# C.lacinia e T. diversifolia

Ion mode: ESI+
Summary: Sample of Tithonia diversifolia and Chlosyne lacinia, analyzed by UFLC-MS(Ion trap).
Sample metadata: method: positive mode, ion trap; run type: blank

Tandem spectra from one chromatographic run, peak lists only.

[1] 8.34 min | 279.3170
149.145(100.0);159.117(2.2);167.050(3.6);187.148(2.9);191.117(3.4);197.148(2.6);201.060(3.9);205.079(22.9);209.180(3.2);219.091(65.5)
237.211(2.7);243.269(5.7);261.242(3.5);268.211(2.4)

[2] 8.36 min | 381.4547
157.196(4.9);163.178(16.3);169.155(14.2);171.207(4.7);173.176(12.4);179.183(6.0);181.153(22.3);187.197(8.9);191.185(6.6);197.204(33.1)
199.175(13.4);201.151(12.7);205.227(6.5);215.155(66.3);225.176(24.4);231.179(6.8);233.202(13.9);243.171(100.0);261.164(55.5);275.166(26.3)
279.213(11.0);293.253(23.9)

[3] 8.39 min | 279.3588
149.091(70.2);169.086(2.7);183.054(2.8);191.153(2.5);201.182(11.1);205.158(53.8);219.119(100.0);261.206(2.7)

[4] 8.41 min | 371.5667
146.866(2.7);147.182(100.0);148.196(3.8);240.920(9.4);241.256(47.1);259.283(58.3);269.054(3.0);337.055(3.6);353.211(4.6);354.243(7.9)
355.133(13.5);356.274(4.3)

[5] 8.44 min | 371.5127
129.166(100.0);147.167(46.8);241.194(16.3);259.244(27.1);355.083(2.5)

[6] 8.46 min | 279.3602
149.132(100.0);173.191(5.1);187.148(2.4);201.125(14.4);205.121(33.7);219.140(61.7);225.148(3.3);237.959(2.7)

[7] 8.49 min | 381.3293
149.185(12.1);163.170(9.2);169.208(21.1);171.214(12.0);173.187(9.1);179.187(8.4);181.182(27.1);187.191(11.5);197.212(26.0);199.227(10.9)
201.210(15.3);205.166(7.0);215.206(50.7);221.165(7.6);225.207(22.2);229.186(8.3);243.200(100.0);247.190(16.8);261.175(90.2);275.206(26.3)
279.125(8.6);293.184(19.8)

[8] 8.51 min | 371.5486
147.144(100.0);147.821(3.9);217.148(9.7);241.174(26.2);259.271(43.0);301.367(2.2);354.239(6.2);355.194(7.2)

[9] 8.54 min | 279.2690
149.114(100.0);167.121(4.3);198.179(2.8);201.076(7.7);205.141(29.6);215.138(5.4);219.138(46.3);261.162(2.4)

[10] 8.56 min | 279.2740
149.091(100.0);175.179(3.1);191.086(3.1);201.086(13.4);205.128(62.9);215.224(8.0);219.130(82.6);223.215(6.0);225.148(2.0);243.220(6.2)
261.162(7.2)

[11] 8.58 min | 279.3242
149.153(100.0);173.173(6.7);197.211(4.5);199.086(2.7);201.112(10.7);205.082(58.8);205.252(7.9);215.242(10.0);219.124(91.1);233.273(6.1)
237.179(2.1);237.929(2.0);243.197(3.8);261.066(5.1)

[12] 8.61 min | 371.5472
129.159(100.0);147.159(53.1);223.148(5.6);241.217(31.6);259.285(29.3);315.116(2.1);355.176(5.5)

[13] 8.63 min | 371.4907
147.160(100.0);218.149(3.1);240.987(6.3);241.222(27.5);259.186(58.4);302.023(2.6);354.211(6.9);355.142(2.8)

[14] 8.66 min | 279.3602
149.134(100.0);173.207(4.2);201.049(5.9);205.114(18.5);215.231(9.2);219.138(65.6);220.116(2.2);261.216(8.6);263.242(2.6);276.836(4.7)

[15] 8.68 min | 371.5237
129.162(100.0);143.179(2.1);147.181(68.5);240.878(3.5);241.285(19.1);259.255(30.2);354.230(2.0);355.138(10.9)

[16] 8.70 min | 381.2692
149.137(11.1);161.050(6.6);163.149(21.2);171.161(20.4);173.145(14.8);181.168(32.0);187.167(12.7);197.233(45.6);199.172(20.9);201.108(13.1)
205.218(14.0);215.167(63.2);217.139(10.7);225.199(30.5);243.166(98.4);247.246(10.1);257.242(9.5);261.189(100.0);275.213(28.8);279.209(10.2)
293.162(15.1);331.095(6.6)

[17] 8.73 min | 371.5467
129.163(100.0);131.087(2.3);147.151(76.0);241.241(30.1);247.179(2.6);259.238(35.9);348.023(2.3);353.336(5.4);354.274(4.8);355.116(2.3)

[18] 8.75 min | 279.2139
149.149(100.0);150.055(4.0);165.180(2.1);201.140(20.0);204.150(3.4);205.115(33.7);215.155(4.8);219.114(72.8);223.105(3.7);261.210(4.6)
262.273(2.1)

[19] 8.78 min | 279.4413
149.109(100.0);173.180(3.6);191.151(4.1);201.141(14.3);204.833(10.5);205.153(60.5);219.145(71.1);233.274(2.7);243.157(5.4);261.215(7.3)

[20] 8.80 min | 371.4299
129.170(100.0);147.179(83.3);148.943(2.5);229.179(3.3);241.105(13.6);241.290(6.8);248.274(4.5);259.281(49.3);311.273(2.3);354.305(2.2)
355.252(7.6)

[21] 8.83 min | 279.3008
149.111(100.0);191.180(2.1);201.163(12.0);205.089(45.1);215.216(4.7);219.097(63.3);221.211(2.2);223.242(2.3);243.086(4.7)

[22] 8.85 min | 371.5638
147.179(100.0);241.210(26.8);247.148(2.0);258.801(3.4);259.251(46.1);269.024(5.2);353.367(4.6);355.089(10.9);356.118(7.4)

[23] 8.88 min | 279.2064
149.125(81.9);201.129(5.9);204.086(3.6);205.092(45.2);219.128(100.0);223.061(5.2);243.168(3.4);251.716(2.8);261.241(4.0)

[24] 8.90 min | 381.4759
137.054(5.1);145.185(9.8);157.196(6.3);161.132(7.6);169.174(20.0);181.215(21.4);184.075(8.6);189.126(6.0);197.205(8.0);199.197(13.1)
201.153(13.5);215.173(52.9);217.211(5.3);221.153(8.3);225.183(25.3);243.216(100.0);261.187(63.3);275.164(21.9);279.178(13.3);293.214(5.2)
346.273(7.0);363.168(10.3)

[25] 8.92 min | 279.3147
119.148(6.0);149.084(100.0);201.094(13.7);205.144(44.9);217.148(2.0);219.123(65.9);223.273(3.9);237.273(3.3);263.179(2.0)

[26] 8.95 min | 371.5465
119.148(5.0);147.175(100.0);199.211(4.1);205.180(4.0);241.233(45.5);247.242(2.1);259.263(46.1);269.148(2.9);354.290(6.1);355.111(7.3)
356.148(3.8)

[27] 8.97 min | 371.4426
111.141(61.2);147.149(100.0);241.233(51.6);241.773(2.1);259.271(90.7);285.157(6.2);355.200(15.3);356.180(4.3)

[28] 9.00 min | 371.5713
129.151(100.0);147.147(79.6);201.086(2.2);241.140(17.7);247.179(4.7);258.885(4.5);259.283(41.3);354.305(3.9);355.041(3.2)

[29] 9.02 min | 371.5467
147.166(95.3);148.179(4.9);241.246(25.8);259.306(100.0);353.090(2.9);354.242(2.0);355.090(12.1)

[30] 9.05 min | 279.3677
149.141(100.0);191.117(4.7);197.054(2.1);201.119(17.0);205.103(34.6);219.169(83.5);233.242(2.2);243.204(9.7);261.163(8.9);263.137(7.0)

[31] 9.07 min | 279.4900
149.170(100.0);173.148(7.1);201.090(7.1);204.064(5.2);204.792(12.4);205.127(49.5);219.140(77.8);261.055(2.6)

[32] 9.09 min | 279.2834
149.118(100.0);201.155(15.1);205.152(35.9);209.086(3.1);219.134(72.6);233.202(6.6);237.242(2.8);261.121(4.0)

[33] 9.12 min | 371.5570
127.148(3.8);129.161(100.0);147.158(45.7);234.961(3.4);241.204(13.7);247.180(2.1);259.218(22.0);281.992(4.6);335.107(2.4);355.120(11.2)

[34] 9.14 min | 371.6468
129.163(100.0);130.062(2.2);147.182(67.6);241.237(39.9);259.242(53.7);354.251(2.8);355.123(12.5)

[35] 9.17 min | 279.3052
149.131(100.0);159.086(6.5);166.148(2.4);167.117(2.1);197.117(2.6);201.181(11.0);205.148(41.7);215.131(4.0);219.143(63.5);223.102(4.8)
261.165(2.1);264.210(4.8)

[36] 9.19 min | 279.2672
109.086(2.3);149.123(100.0);163.117(2.4);167.174(4.2);195.179(2.1);201.137(16.2);205.119(34.1);215.203(7.9);219.168(50.0);220.179(2.9)
223.069(6.4);233.076(3.5);243.193(3.5);261.145(13.4)

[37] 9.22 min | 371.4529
147.149(85.9);147.852(9.6);241.203(61.3);259.251(100.0);354.250(4.6);355.165(10.7);358.774(2.3)

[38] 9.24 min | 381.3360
149.164(5.1);157.194(4.9);161.167(11.3);171.214(8.6);179.162(23.3);181.118(12.7);187.224(18.3);197.202(42.7);199.111(9.3);201.193(20.0)
204.148(5.4);205.195(16.9);215.164(74.1);217.236(11.1);225.199(29.2);229.205(6.9);233.188(12.4);243.171(100.0);257.234(10.6);261.171(71.7)
275.174(53.3);293.232(15.5)

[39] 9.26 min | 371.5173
147.164(100.0);205.211(3.9);241.226(38.9);259.251(70.7);339.117(4.9);354.367(3.8);355.189(5.7)

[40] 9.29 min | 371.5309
129.155(100.0);131.086(2.9);147.150(65.7);177.210(2.5);241.200(18.2);259.285(42.5);355.163(4.4)

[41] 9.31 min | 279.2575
113.086(5.4);149.140(100.0);201.109(7.6);205.023(39.2);205.194(15.6);215.211(3.3);219.113(82.0);223.086(7.7);238.041(2.1);261.135(7.0)
263.211(9.5)

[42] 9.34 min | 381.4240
157.189(8.4);159.159(7.2);162.054(6.5);163.085(8.1);171.137(6.3);181.135(28.6);187.232(13.6);189.131(15.1);197.141(31.5);199.146(13.5)
201.145(23.8);215.167(74.9);217.095(8.2);219.148(7.0);225.166(21.4);233.166(18.4);243.143(100.0);247.245(10.6);261.185(87.0);275.190(26.6)
279.121(8.8);293.225(17.1)

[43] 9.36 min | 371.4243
147.171(100.0);201.054(4.4);213.055(5.6);241.183(85.6);259.292(84.1);273.303(3.1);285.055(3.7);311.930(4.4);315.367(5.9);354.365(7.0)

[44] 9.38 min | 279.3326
149.135(76.2);165.024(3.1);197.211(2.6);201.231(13.1);205.165(46.8);209.149(4.6);215.185(7.8);216.148(6.5);219.137(100.0);237.867(5.8)
243.180(2.9)

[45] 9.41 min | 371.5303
129.156(100.0);147.155(58.6);241.271(19.8);259.272(31.7);311.992(2.7);354.408(3.5);355.129(7.4)

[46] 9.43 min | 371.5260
129.131(100.0);143.023(2.1);147.153(45.1);241.189(7.9);259.265(53.6);347.913(3.9);355.128(5.1)

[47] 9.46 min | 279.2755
145.148(2.2);149.111(100.0);169.211(5.3);201.113(6.8);205.137(46.2);219.119(99.8);223.117(5.9);243.251(3.4);260.180(2.4);261.205(14.2)

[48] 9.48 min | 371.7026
147.175(100.0);156.898(11.4);164.823(7.3);223.275(13.5);241.263(36.1);242.237(3.9);249.179(3.0);258.715(6.3);259.214(69.4);315.149(3.5)
355.147(7.2)

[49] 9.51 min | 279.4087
149.101(100.0);179.211(4.1);187.096(4.0);201.186(18.1);205.177(46.9);215.166(10.8);219.147(90.5);223.148(5.0);261.214(14.1)

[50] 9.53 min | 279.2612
149.158(100.0);199.180(3.0);205.146(18.7);219.116(46.6)

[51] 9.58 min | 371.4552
147.163(100.0);148.158(8.8);177.202(4.9);203.261(14.8);240.945(17.8);241.291(55.5);259.250(83.6);281.304(2.8);339.273(3.9);354.230(11.4)
355.067(10.5)

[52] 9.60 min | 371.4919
129.156(100.0);147.136(47.1);240.888(2.2);241.304(14.8);247.211(2.3);259.233(48.6);355.222(2.4)

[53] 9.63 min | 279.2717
149.140(100.0);161.211(3.2);181.117(2.0);201.184(16.1);205.113(48.8);219.139(78.7);223.281(7.6);261.189(10.2)

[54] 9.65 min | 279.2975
149.110(100.0);165.054(2.8);167.210(5.7);179.211(5.7);189.241(3.4);201.048(8.2);205.120(45.6);219.167(80.5);223.273(4.1);233.148(13.9)
237.242(2.3);243.146(6.0);261.239(7.8);263.304(7.2)

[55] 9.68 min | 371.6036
129.157(100.0);147.164(58.5);187.179(2.4);223.251(5.8);241.197(21.0);259.227(41.4);315.211(3.2);347.367(3.0);355.148(6.7)

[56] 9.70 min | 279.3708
149.162(84.2);173.117(4.8);201.128(22.8);205.075(58.3);215.246(2.6);219.144(100.0);223.234(9.6);229.179(3.1);243.117(5.9);261.117(3.5)

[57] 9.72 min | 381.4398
161.105(9.7);163.186(11.4);169.130(11.6);173.216(7.5);179.184(14.8);181.184(24.8);197.170(42.9);199.156(20.9);201.153(14.1);205.199(9.6)
215.212(44.6);221.121(6.6);225.159(32.0);233.187(26.4);243.192(100.0);247.247(8.3);261.228(32.7);275.261(14.6);279.201(7.4);293.205(10.5)
349.198(9.9);363.201(7.3)

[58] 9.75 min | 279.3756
149.135(100.0);173.086(2.2);190.867(3.4);201.132(21.4);205.145(45.8);215.117(3.5);219.129(93.0);222.902(5.5);223.187(3.6);235.179(2.3)
243.074(7.0)

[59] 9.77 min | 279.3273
149.127(100.0);173.085(3.4);201.146(16.7);205.125(60.2);215.193(8.5);219.108(99.2);220.211(2.4);223.162(8.2);261.190(5.1)

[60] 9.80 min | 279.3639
149.114(85.9);177.199(2.8);187.223(4.0);201.165(10.3);205.038(23.7);205.165(3.8);219.138(100.0);220.055(3.6);223.179(2.7);233.148(3.2)
243.117(4.9)

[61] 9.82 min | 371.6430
129.162(100.0);147.142(77.0);199.024(2.1);241.198(28.7);259.250(43.1);355.069(6.3)

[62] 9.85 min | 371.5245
113.148(3.6);135.180(2.4);147.164(100.0);241.215(36.0);259.276(46.1);282.241(3.1);352.867(7.9);354.212(3.0);355.095(3.8);365.839(4.1)

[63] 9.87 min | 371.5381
147.161(100.0);223.229(4.1);240.887(15.5);241.223(18.9);259.271(49.5);354.367(3.8);355.171(4.8)
